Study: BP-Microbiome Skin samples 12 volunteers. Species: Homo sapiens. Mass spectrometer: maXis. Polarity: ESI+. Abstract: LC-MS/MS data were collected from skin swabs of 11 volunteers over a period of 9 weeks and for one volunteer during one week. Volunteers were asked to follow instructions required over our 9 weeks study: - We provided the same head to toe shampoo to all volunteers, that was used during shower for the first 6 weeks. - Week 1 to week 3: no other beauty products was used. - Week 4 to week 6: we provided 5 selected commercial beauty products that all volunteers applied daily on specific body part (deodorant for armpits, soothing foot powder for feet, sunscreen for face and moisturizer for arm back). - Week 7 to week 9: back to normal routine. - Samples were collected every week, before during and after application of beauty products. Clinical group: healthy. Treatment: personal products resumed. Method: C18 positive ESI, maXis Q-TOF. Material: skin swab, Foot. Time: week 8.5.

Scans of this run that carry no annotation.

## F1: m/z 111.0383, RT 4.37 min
mzs = { 88.0225, 102.0308, 99.0112, 87.0042, 111.0366, 96.0059, 100.9553, 79.0153, 98.8886, 101.0892 };
intensities = { 100, 63, 58, 55, 52, 50, 44, 40, 15, 13 };

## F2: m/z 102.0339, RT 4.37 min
mzs = { 88.0224, 79.0188, 97.0319, 88.0923 };
intensities = { 100, 36, 35, 9 };

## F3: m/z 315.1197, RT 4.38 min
mzs = { 149.0604, 95.0790, 254.1541, 212.1983, 313.1441, 250.9443, 292.9612, 279.1972, 247.0201, 253.1346, 275.8846, 282.7253 };
intensities = { 100, 74, 55, 49, 46, 42, 42, 41, 40, 36, 11, 5 };

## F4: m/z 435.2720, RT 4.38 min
mzs = { 435.2733, 179.0644, 292.8490, 193.0818, 153.0516, 433.2719, 227.1374, 347.0271, 433.2245, 237.1566, 375.2000, 137.0543, 293.1620, 170.0976, 264.1028, 243.1237, 259.1542, 175.1121 };
intensities = { 100, 47, 46, 43, 42, 42, 41, 40, 40, 38, 37, 36, 36, 35, 35, 34, 34, 33 };

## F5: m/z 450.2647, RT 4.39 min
mzs = { 245.1377, 227.1240, 246.1398, 245.1801, 415.2381, 136.0763, 145.0647, 171.1014, 159.8822, 192.0804, 228.1302, 433.2437, 391.2603, 431.2655, 244.8472, 317.0727, 397.2143, 416.2283 };
intensities = { 100, 47, 37, 29, 27, 26, 24, 22, 21, 20, 20, 20, 18, 18, 18, 18, 18, 18 };

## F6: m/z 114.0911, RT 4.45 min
mzs = { 114.0916, 110.9151 };
intensities = { 100, 23 };

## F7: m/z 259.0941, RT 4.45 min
mzs = { 163.1134, 259.0934, 208.0774, 207.1407, 218.0267, 91.0556, 199.0919 };
intensities = { 100, 95, 90, 88, 82, 70, 63 };

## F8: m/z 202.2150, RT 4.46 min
mzs = { 202.2153, 176.0763, 183.0905, 125.1193, 175.0727, 180.0181, 178.9953 };
intensities = { 100, 20, 18, 16, 14, 11, 11 };

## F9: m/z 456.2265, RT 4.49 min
mzs = { 456.2312, 397.0384, 141.0890, 211.0791, 179.0645, 322.1658, 437.2144, 352.1231, 169.0751, 157.8626, 438.2584, 241.1502, 454.2412, 271.1536, 196.9295, 441.2976, 353.1535, 133.9857 };
intensities = { 100, 52, 46, 46, 45, 45, 45, 44, 42, 40, 38, 37, 35, 33, 31, 31, 29, 28 };

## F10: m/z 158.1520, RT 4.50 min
mzs = { 158.1526, 141.0914, 102.1011, 140.0707 };
intensities = { 100, 32, 25, 24 };

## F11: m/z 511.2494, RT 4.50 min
mzs = { 511.2508, 361.0160, 267.1168, 497.3151, 291.1201, 403.1998, 125.0971, 309.2874, 509.3018, 137.0577, 243.0526, 211.1340, 194.8400, 286.1317, 493.3207, 493.3773, 323.1157, 285.1104 };
intensities = { 100, 34, 31, 31, 31, 31, 29, 29, 29, 28, 28, 27, 27, 26, 26, 26, 26, 25 };

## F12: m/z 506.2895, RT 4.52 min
mzs = { 227.1245, 128.0807, 311.1886, 409.2480, 307.0956, 208.1089, 403.9606, 364.1653, 287.1447, 140.0754, 487.2758, 148.0779, 318.2029, 294.9313, 471.2496, 418.3020, 315.1887, 401.2243 };
intensities = { 100, 58, 55, 55, 50, 49, 49, 48, 47, 47, 47, 45, 45, 44, 42, 41, 40, 40 };

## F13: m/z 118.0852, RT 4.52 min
mzs = { 118.0860, 113.9675 };
intensities = { 100, 14 };

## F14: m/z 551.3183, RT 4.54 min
mzs = { 290.2151, 523.9789, 369.1328, 343.1494, 537.0883, 225.9853, 551.3116, 308.2205, 307.2210, 223.0839, 234.9300, 171.1051, 305.0887, 173.0897, 311.1044, 362.2444, 526.9885, 549.3029 };
intensities = { 100, 93, 90, 83, 80, 79, 77, 74, 70, 69, 69, 68, 65, 64, 64, 64, 64, 64 };

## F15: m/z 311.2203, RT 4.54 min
mzs = { 164.1127, 249.0551, 181.1240, 125.0948, 191.0733, 293.2062, 141.0936, 169.1008, 291.2047, 295.2103, 265.0826, 155.1022, 157.0966, 249.2089, 266.9340, 233.1509, 228.1662 };
intensities = { 100, 100, 93, 88, 88, 87, 85, 85, 85, 85, 63, 57, 55, 55, 53, 50, 40 };

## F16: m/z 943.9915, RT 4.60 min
mzs = { 943.9879, 401.1687, 783.6047, 642.2104, 177.0484, 239.1324, 486.3111, 602.1979, 167.0931, 883.4673, 527.2654, 480.2408, 813.4331, 317.0304, 504.3018, 302.1169, 320.6831, 424.0752 };
intensities = { 100, 40, 39, 38, 37, 35, 35, 33, 31, 30, 30, 29, 29, 29, 29, 28, 27, 26 };

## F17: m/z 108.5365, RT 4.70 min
mzs = { 98.5112, 97.5175, 87.0034, 77.9954, 100.0545 };
intensities = { 100, 43, 39, 35, 6 };

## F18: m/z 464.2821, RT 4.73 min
mzs = { 429.2481, 241.1472, 208.1491, 437.2517, 329.1397, 305.1235, 334.1684, 149.0565, 261.1487, 171.0947, 390.8632, 260.1569, 208.9501, 213.1115, 444.1963, 237.0736, 406.0491, 411.2440 };
intensities = { 100, 81, 73, 73, 63, 55, 55, 54, 53, 52, 52, 51, 50, 50, 50, 48, 48, 48 };

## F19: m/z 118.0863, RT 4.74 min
mzs = { 118.0846, 107.4484 };
intensities = { 100, 6 };

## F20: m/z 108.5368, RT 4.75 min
mzs = { 98.5101, 96.0079, 87.0024, 106.5170 };
intensities = { 100, 46, 45, 38 };

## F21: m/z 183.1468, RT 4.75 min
mzs = { 156.1392, 160.9701, 141.0395, 97.9814, 159.9675, 125.9859, 183.1477, 125.0260, 125.9613, 177.9915, 141.9546, 88.9528 };
intensities = { 100, 88, 76, 64, 60, 56, 51, 39, 39, 36, 35, 33 };

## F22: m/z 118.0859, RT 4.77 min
mzs = { 118.0868, 100.0705 };
intensities = { 100, 6 };

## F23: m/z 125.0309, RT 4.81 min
mzs = { 124.0864, 125.0037, 125.0349, 125.0726 };
intensities = { 100, 47, 34, 10 };

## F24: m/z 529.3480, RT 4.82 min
mzs = { 529.3516, 297.1000, 99.0429, 141.0937, 323.2086, 511.3260, 209.1542, 244.8877, 507.4476, 473.3606, 508.8682, 179.8182, 332.9885, 171.0974, 333.1300, 367.2487, 217.9857, 417.1890 };
intensities = { 100, 47, 43, 41, 38, 38, 36, 36, 36, 34, 34, 33, 33, 32, 32, 32, 31, 31 };

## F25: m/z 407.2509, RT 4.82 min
mzs = { 407.2513, 374.2266, 139.0492, 350.9156, 338.8875, 115.0738, 121.0393, 318.2032, 215.1129, 405.2452, 241.1565, 363.6915, 313.1277, 251.1933, 149.1347, 336.8485, 385.2282, 282.8959 };
intensities = { 100, 43, 38, 36, 35, 34, 32, 32, 31, 31, 30, 29, 29, 28, 26, 25, 25, 24 };

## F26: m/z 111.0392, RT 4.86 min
mzs = { 87.0029, 79.0151, 91.0272, 107.0222, 88.0234, 106.0394, 96.0585, 99.0112, 100.0664, 97.0254 };
intensities = { 100, 53, 50, 45, 39, 38, 34, 32, 14, 10 };

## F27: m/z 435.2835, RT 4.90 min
mzs = { 435.2861, 139.0499, 121.0378, 127.1106, 97.1096, 91.0537, 154.0962, 433.2527, 433.2907, 169.0853, 109.1032, 166.0488, 117.0720, 350.8913, 386.1922, 189.1096, 227.0685, 279.2329 };
intensities = { 100, 32, 13, 11, 8, 8, 7, 7, 6, 6, 6, 6, 6, 6, 6, 6, 6, 6 };

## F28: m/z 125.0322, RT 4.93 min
mzs = { 125.0303, 89.9417, 84.9562 };
intensities = { 100, 50, 37 };

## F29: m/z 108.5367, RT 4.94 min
mzs = { 87.0042, 95.0131, 90.9494, 100.1102 };
intensities = { 100, 94, 53, 29 };

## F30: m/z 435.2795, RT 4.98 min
mzs = { 435.2832, 139.0485, 255.1505, 246.1276, 155.1024, 323.0266, 140.0779, 161.1316, 111.0786, 157.0846, 124.0078, 433.2247, 122.0410, 141.1245, 320.2101, 366.2629, 120.9804, 399.2641 };
intensities = { 100, 90, 27, 25, 24, 23, 21, 21, 20, 19, 19, 18, 18, 18, 17, 16, 16, 16 };
